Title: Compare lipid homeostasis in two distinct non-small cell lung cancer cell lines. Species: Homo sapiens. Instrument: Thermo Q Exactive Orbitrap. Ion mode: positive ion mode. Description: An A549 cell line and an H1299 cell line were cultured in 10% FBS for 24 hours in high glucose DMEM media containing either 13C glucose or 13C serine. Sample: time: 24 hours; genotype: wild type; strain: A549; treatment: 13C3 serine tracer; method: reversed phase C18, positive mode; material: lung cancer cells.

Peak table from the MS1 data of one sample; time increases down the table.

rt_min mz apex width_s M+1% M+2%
16.81 589.517 5.7e5 9 36 -
16.81 675.548 3.1e5 21 49 -
16.81 880.676 2.3e5 8 60 93
16.82 343.209 2.5e5 222 - -
16.82 1438.981 2.2e5 12 - -
16.84 1415.997 2.2e5 13 101 44
16.85 689.569 4.6e5 10 45 -
16.87 684.613 1.4e6 13 - -
16.87 1437.977 2.5e5 13 - -
16.88 896.709 7.9e5 13 57 -
16.88 1497.976 2.2e5 16 103 59
16.90 1454.013 6.5e5 15 - -
16.91 1475.995 6.7e5 15 - -
16.91 1478.002 3.2e5 15 50 -
16.93 775.198 1.8e5 12 - -
16.94 1519.958 1.8e5 13 - -
16.96 1455.016 6.4e5 15 50 18
16.96 1476.998 6.0e5 15 - -
16.97 670.634 3.4e5 11 41 -
16.97 716.617 2.0e5 10 - -
16.99 675.590 4.6e5 9 45 -
16.99 721.574 1.9e5 8 43 -
17.00 479.482 3.9e5 8 29 -
17.00 635.598 3.1e5 10 54 -
17.04 1361.379 4.9e5 29 - -
17.05 995.332 3.4e5 8 93 55
17.05 994.331 3.2e5 8 - -
17.10 922.724 1.1e6 14 57 -
17.10 768.707 4.6e5 21 59 -
17.10 1361.878 4.4e5 31 67 33
17.12 1447.959 2.0e5 12 96 -
17.14 830.420 1.3e6 8 43 20
17.14 780.708 9.5e5 18 48 20
17.14 696.650 6.1e5 14 53 16
17.14 1425.978 5.9e5 12 78 -
17.14 1403.996 5.5e5 12 80 38
17.14 896.450 4.8e5 8 42 -
17.14 349.259 3.7e5 193 - -
17.14 692.634 3.5e5 18 55 -
17.14 824.694 2.2e5 14 71 -
17.15 577.519 5.5e5 14 42 -
17.15 1362.378 4.0e5 32 - -
17.15 785.662 3.8e5 17 54 -
17.15 662.617 3.1e5 93 - -
17.16 773.662 2.1e5 21 49 -
17.19 818.723 3.1e5 32 - -
17.19 1363.377 2.1e5 34 - -
17.21 697.589 7.3e5 18 51 -
17.21 926.758 5.3e5 17 64 -
17.21 680.691 2.0e5 10 58 57
17.21 746.701 2.0e5 11 - -
17.22 724.718 3.0e5 11 59 -
17.22 934.881 2.0e5 84 69 -
17.26 810.755 4.2e5 30 71 -
17.26 505.497 3.6e5 11 43 -
17.26 879.813 2.6e5 22 - -
17.28 822.755 1.1e6 47 56 -
17.29 876.802 2.5e5 25 - -
17.29 806.724 2.3e5 35 57 -
17.31 827.710 4.9e5 42 58 -
17.31 890.851 1.9e5 21 - -
17.32 321.227 3.9e5 192 - -
17.33 891.854 2.2e5 21 86 97
17.36 307.212 2.8e5 268 - -
17.38 603.535 3.9e5 22 - -
17.39 1451.994 3.1e5 13 - -
17.40 1430.012 2.8e5 14 103 50
17.40 244.954 1.9e5 185 - -
17.41 268.998 1.3e6 227 - -
17.41 1452.998 2.6e5 13 - -
17.41 604.538 1.8e5 16 - -
17.50 381.079 4.3e5 54 - -
17.50 228.983 2.7e5 36 - -
17.51 226.988 2.7e5 38 - -
17.54 507.037 2.2e5 5 - -
17.55 448.783 2.4e5 3 14 -
17.56 306.851 8.5e5 8 - -
17.56 426.801 4.7e5 3 - -
17.56 485.055 3.0e5 6 14 -
17.56 546.750 2.9e5 4 - -
17.56 724.953 2.4e5 4 - -
17.56 666.699 2.4e5 4 - -
17.56 605.004 1.8e5 5 - -
17.60 1244.466 5.5e5 5 10 -
17.60 1364.416 3.2e5 4 - -
17.60 984.581 2.8e5 19 - -
17.60 1366.413 2.2e5 5 - -
17.60 1260.438 2.1e5 6 - -
17.61 884.617 9.1e5 21 15 38
17.61 900.589 2.5e5 21 - -
17.61 376.820 2.1e5 13 - -
17.62 764.667 2.0e6 19 10 27
17.62 1004.566 1.3e6 19 - -
17.62 1124.516 9.5e5 21 10 45
17.62 1020.539 3.4e5 21 - -
17.62 744.681 3.4e5 17 - -
17.62 1140.489 3.2e5 20 - -
17.62 998.555 3.1e5 17 - -
17.62 1246.463 2.9e5 21 - -
17.62 878.602 2.1e5 15 - -
17.63 644.718 1.8e6 21 12 22
17.63 622.736 1.2e6 19 8 25
17.63 742.685 1.1e6 19 - -
17.63 982.584 6.5e5 18 - -
17.63 1006.563 4.9e5 19 - -
17.63 660.691 3.2e5 21 - -
17.64 524.768 2.4e6 23 4 16
17.64 284.869 1.7e6 21 - -
17.64 502.786 1.6e6 18 - -
17.64 780.640 4.8e5 17 - -
17.64 540.743 4.4e5 19 - -
17.64 758.656 3.7e5 15 - -
17.65 382.837 2.0e6 16 3 14
17.65 420.793 4.4e5 17 - -
17.65 584.743 2.9e5 10 - -
17.65 638.708 2.6e5 18 - -
17.65 737.729 2.5e5 10 - -
17.65 497.831 2.4e5 10 - -
17.65 300.843 2.2e5 17 - -
17.65 972.673 1.9e5 10 - -
17.65 262.888 2.0e6 15 - -
17.65 977.629 2.9e5 13 - -
17.65 577.519 2.3e5 13 - -
17.65 278.861 2.1e5 12 - -
17.66 790.559 1.2e6 12 - -
17.66 239.106 1.1e6 11 - -
17.66 605.550 4.8e5 11 43 -
17.66 862.634 3.1e5 16 - -
17.66 504.781 2.9e5 16 - -
17.66 617.780 2.9e5 12 - -
17.66 704.692 2.3e5 10 - -
17.66 816.555 4.3e5 14 - -
17.66 786.649 2.3e5 33 - -
17.66 821.601 2.0e5 8 41 -
17.67 791.559 1.3e6 11 47 -
17.67 765.538 9.7e5 12 44 -
17.67 762.528 3.2e5 11 - -
17.67 763.530 3.1e5 11 - -
17.67 839.554 2.9e5 11 47 -
17.67 788.547 1.9e5 12 - -
17.67 398.812 2.2e5 13 - -
17.67 814.550 1.9e5 15 - -
17.68 857.679 2.2e5 11 - -
17.70 789.546 2.0e5 12 - -
17.71 815.553 9.8e5 14 - -
17.71 812.543 3.3e5 13 - -
17.71 813.543 3.1e5 15 - -
17.71 293.098 2.9e5 12 - -
17.71 518.760 2.6e5 16 - -
17.71 841.570 1.9e5 12 - -
17.71 817.567 3.2e5 13 - -
17.77 308.091 1.0e6 20 14 -
17.77 310.097 5.3e5 19 12 -
17.91 262.051 5.0e5 19 - -
18.02 546.751 1.9e5 27 - -
18.06 206.055 2.0e5 38 - -
18.57 237.079 4.0e5 12 - -
18.83 369.351 4.8e5 92 - -
19.07 303.054 2.3e5 88 - -
19.08 300.076 2.7e5 87 - -
19.11 207.032 1.6e6 88 - -
19.13 209.011 1.2e6 88 - -
19.15 226.041 1.3e6 89 - -
19.16 208.031 2.5e5 88 - -
19.19 284.047 2.4e5 82 12 -
19.19 283.047 1.7e6 87 - -
19.21 210.991 2.1e5 88 - -
19.23 228.021 4.1e5 89 - -
19.27 210.011 2.0e5 86 - -
19.30 229.018 3.1e5 88 - -
19.32 226.059 2.2e5 88 - -
19.32 282.050 2.5e6 87 - -
19.33 302.056 5.3e5 89 - -
19.34 227.022 2.6e6 90 - -
19.35 229.001 3.5e5 89 - -
19.37 225.059 2.3e6 89 - -
19.41 227.039 1.1e6 89 - -
19.55 283.030 4.3e5 89 - -
19.60 299.076 7.8e5 3 - -
19.61 225.065 2.5e5 88 - -
19.65 355.283 2.2e5 94 - -
19.66 383.315 8.1e5 92 - -
19.70 411.346 6.8e5 92 - -
19.83 384.318 2.2e5 92 - -
19.83 412.349 1.9e5 90 - -
19.99 299.076 7.1e5 2 - -
20.05 344.985 2.1e6 2 - -
20.05 262.982 1.4e6 2 - -
20.05 381.080 1.3e6 2 - -
20.05 304.970 6.6e5 2 - -
20.05 363.091 5.4e5 3 - -
20.05 240.907 4.6e5 2 - -
20.05 252.145 1.8e5 1 - -
20.05 380.956 2.6e5 9 - -
20.05 356.076 1.9e5 3 - -
20.07 256.965 1.5e6 5 7 -
20.07 298.954 2.2e5 7 - -
20.07 793.570 2.1e5 5 - -
20.08 292.986 2.9e5 7 6 -
20.09 274.975 1.4e6 6 8 2
20.09 374.939 2.6e5 5 11 -
20.09 282.042 2.9e5 8 - -
20.10 338.968 4.8e5 8 9 -
20.27 600.520 4.7e5 18 - -
20.27 572.489 4.2e5 18 34 -
20.37 237.079 4.0e5 7 4 11
